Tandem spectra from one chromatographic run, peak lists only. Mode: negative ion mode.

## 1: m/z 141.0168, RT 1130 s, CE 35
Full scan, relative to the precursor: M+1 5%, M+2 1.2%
59.0135	999

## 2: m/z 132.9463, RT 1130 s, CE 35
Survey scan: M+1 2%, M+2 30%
52.9727	173
59.0135	999
93.8936	169
115.0031	185

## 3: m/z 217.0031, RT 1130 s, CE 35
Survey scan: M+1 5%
59.0135	999
80.8828	66
174.9919	213
193.0446	61

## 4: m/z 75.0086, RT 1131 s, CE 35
58.5760	199
67.2283	215
75.0084	999

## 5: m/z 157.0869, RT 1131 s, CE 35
59.0135	999

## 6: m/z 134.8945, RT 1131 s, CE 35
59.0134	633
99.9252	397
107.0357	395
134.8941	999

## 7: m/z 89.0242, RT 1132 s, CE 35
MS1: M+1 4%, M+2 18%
55.6762	733
89.0240	999

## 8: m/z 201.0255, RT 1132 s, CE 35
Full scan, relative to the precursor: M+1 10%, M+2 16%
58.2254	107
59.0135	999
60.2656	98
63.4848	107
89.1110	117
108.3967	96
132.5446	111
172.1133	107
173.5430	360

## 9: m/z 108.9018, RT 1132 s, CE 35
67.8805	999
70.0087	969
96.1017	946
98.6795	815

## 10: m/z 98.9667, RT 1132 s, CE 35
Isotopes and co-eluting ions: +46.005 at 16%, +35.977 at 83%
59.0134	527
59.1235	224
60.9927	999
67.0880	245
70.2870	233
79.4503	255

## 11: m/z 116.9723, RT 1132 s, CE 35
59.0133	999
73.0291	398
76.0327	348
97.9608	335
99.9252	356

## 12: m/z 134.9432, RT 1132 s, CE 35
59.0134	999
61.0026	483
96.0088	451
96.0754	435
99.9254	839

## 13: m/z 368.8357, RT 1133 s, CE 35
81.1118	587
122.8811	780
132.9453	900
146.8125	683
149.9963	733
150.0030	999
150.0092	754
172.2092	648
185.1924	673

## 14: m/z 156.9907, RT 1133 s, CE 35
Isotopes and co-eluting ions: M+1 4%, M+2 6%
59.0135	999

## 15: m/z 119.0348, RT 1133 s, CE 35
59.0135	999

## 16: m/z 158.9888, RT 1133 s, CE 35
59.0135	999
60.0167	40
61.0176	35
122.1378	20

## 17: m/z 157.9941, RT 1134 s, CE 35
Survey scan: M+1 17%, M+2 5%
59.0135	999
60.0168	308
90.0457	20

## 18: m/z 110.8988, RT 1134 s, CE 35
55.9095	999
58.0868	934
98.0454	930

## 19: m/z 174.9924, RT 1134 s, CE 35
59.0135	999
69.0977	139
91.8579	146
129.9200	180
149.1508	170

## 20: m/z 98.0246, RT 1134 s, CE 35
51.1920	822
62.0083	798
98.0243	999

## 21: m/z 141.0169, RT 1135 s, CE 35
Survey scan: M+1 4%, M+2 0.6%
59.0135	999

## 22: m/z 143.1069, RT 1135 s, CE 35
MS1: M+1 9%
59.0135	999
72.0310	28
80.9164	49
143.1072	251

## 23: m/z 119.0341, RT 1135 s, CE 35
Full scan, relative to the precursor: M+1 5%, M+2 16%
59.0135	999

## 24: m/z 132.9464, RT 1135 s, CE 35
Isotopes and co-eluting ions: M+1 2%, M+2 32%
59.0136	999
70.0580	221
86.0025	213
95.0229	202
105.0282	223
108.9207	241

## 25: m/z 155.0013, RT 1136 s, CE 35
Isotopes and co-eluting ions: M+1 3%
59.0135	999
76.9698	23

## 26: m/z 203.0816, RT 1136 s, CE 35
59.0134	999
63.0688	426
82.0943	383
93.0982	391
140.9242	410
143.1072	886

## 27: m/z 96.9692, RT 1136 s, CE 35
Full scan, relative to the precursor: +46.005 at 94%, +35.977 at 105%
60.9928	999
78.3193	82
78.5382	75
78.9585	357
79.5595	92
80.3965	88
82.9128	79
83.5871	83
83.7189	93
87.8131	93

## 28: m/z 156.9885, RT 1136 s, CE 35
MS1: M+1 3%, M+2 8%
59.0135	999

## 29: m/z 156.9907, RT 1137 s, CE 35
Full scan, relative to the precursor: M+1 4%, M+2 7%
59.0135	999

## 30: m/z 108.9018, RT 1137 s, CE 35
51.2801	999
54.3436	813
58.6475	832
73.1452	936
89.1215	821

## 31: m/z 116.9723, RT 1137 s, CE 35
57.0274	257
59.0133	999
73.0289	297
99.9250	296

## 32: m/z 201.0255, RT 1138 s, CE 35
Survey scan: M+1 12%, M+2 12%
51.5833	123
59.0135	999
99.5304	96
119.6555	116
137.0381	103
156.5006	113
157.4840	113
169.0824	117

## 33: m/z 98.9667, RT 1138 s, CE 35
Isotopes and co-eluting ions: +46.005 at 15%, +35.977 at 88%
59.0133	406
59.0149	218
60.9927	999
64.9002	196
69.9473	202

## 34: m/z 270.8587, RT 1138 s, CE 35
59.0133	941
115.0329	666
149.9814	759
149.9878	999
150.0062	900
238.8980	799

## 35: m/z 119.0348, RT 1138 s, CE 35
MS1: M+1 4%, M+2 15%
59.0135	999

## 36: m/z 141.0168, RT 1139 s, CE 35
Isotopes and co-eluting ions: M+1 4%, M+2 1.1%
59.0135	999

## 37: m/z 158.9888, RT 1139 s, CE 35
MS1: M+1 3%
59.0135	999
60.0168	38
61.0176	61
117.7583	20

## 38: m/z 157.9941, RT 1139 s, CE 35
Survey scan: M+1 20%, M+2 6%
59.0135	999
60.0169	251
92.0515	24

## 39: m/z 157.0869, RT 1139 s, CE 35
59.0135	999

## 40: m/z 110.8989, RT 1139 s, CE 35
56.8661	933
62.3351	919
76.7616	999
87.6909	912
92.9510	865

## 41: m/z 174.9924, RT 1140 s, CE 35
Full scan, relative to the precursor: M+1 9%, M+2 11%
59.0134	999
66.1879	297
68.5238	336
97.5529	287
143.2964	290

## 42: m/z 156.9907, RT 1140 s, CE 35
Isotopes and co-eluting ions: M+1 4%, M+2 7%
59.0135	999

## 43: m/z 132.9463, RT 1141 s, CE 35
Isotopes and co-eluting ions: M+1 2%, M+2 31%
52.4732	165
52.9995	152
59.0135	999
59.9742	173
69.6278	155
70.4536	168
71.5976	197
105.1928	197
124.5374	165

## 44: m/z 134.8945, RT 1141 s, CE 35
59.0134	527
61.0816	303
83.0664	256
107.0357	361
111.0739	285
134.8942	999

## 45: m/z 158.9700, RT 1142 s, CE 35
59.0135	999
60.0168	42
61.0177	48

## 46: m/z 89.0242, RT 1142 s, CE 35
51.5653	271
57.8289	252
63.1512	229
64.5938	285
89.0238	999

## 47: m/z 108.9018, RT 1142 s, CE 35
53.5546	775
56.0082	884
60.2265	843
60.5693	816
85.3966	999
89.5696	944
95.6273	893
98.8239	870

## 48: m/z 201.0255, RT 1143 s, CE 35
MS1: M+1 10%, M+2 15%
52.8138	99
59.0135	999
61.3716	98
69.7040	124
71.3526	117
79.6225	97
84.5064	121
94.0901	109
107.2226	101
109.4141	105
143.2873	104
145.0018	106
173.4506	102
173.5532	265

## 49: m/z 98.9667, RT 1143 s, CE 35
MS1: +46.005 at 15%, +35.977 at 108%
56.6651	187
57.1412	197
59.0134	229
60.9928	999
74.1813	225
89.8360	194
94.7994	218
95.0396	185
97.4344	210

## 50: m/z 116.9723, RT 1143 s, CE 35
59.0134	999
59.0338	353
73.0291	409
75.0083	465
75.1073	341
99.9255	533
109.0140	327

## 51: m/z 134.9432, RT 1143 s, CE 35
54.1877	698
55.4770	754
56.5284	713
59.3114	695
71.7238	725
73.1630	816
78.1780	840
94.8462	828
99.9252	999
102.6552	661
103.8392	686
111.4987	758
114.1815	751

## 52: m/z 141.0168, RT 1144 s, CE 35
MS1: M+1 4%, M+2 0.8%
59.0135	999
78.9184	23

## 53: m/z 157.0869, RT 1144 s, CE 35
59.0135	999

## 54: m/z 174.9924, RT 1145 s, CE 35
59.0134	999
89.8918	231
93.8644	222
114.0199	238

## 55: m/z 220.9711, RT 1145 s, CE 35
59.0134	999
84.8723	343
166.9829	693
219.1011	324

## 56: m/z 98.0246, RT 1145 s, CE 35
52.0145	979
61.3200	985
66.6312	915
87.1577	960
88.2444	921
98.0241	999

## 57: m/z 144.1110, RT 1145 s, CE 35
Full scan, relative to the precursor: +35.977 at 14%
61.9879	999
92.1134	787
96.0947	643
97.9669	702
126.8472	844
132.8499	741

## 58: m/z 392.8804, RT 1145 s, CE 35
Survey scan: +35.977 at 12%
52.9336	254
59.0134	999
149.9970	293
150.0036	334
156.9903	358
167.8339	288
194.1930	279
259.9868	266
379.8738	306

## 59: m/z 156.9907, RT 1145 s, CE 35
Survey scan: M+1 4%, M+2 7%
59.0135	999

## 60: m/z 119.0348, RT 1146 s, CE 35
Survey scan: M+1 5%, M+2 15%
59.0135	999

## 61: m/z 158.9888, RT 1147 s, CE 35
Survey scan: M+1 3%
59.0135	999
60.0167	22
61.0176	48
157.0096	21

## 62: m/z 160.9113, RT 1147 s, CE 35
59.0134	999
61.9878	619
69.9639	307
149.9896	355
150.0023	423
150.0084	367

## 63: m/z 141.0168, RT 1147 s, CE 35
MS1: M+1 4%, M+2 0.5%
59.0135	999

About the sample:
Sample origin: Vibrio cholerae
Instrument: Thermo Fusion Orbitrap
Method: hilic neg
Material: bacterial cells
Strain: N16961 background
This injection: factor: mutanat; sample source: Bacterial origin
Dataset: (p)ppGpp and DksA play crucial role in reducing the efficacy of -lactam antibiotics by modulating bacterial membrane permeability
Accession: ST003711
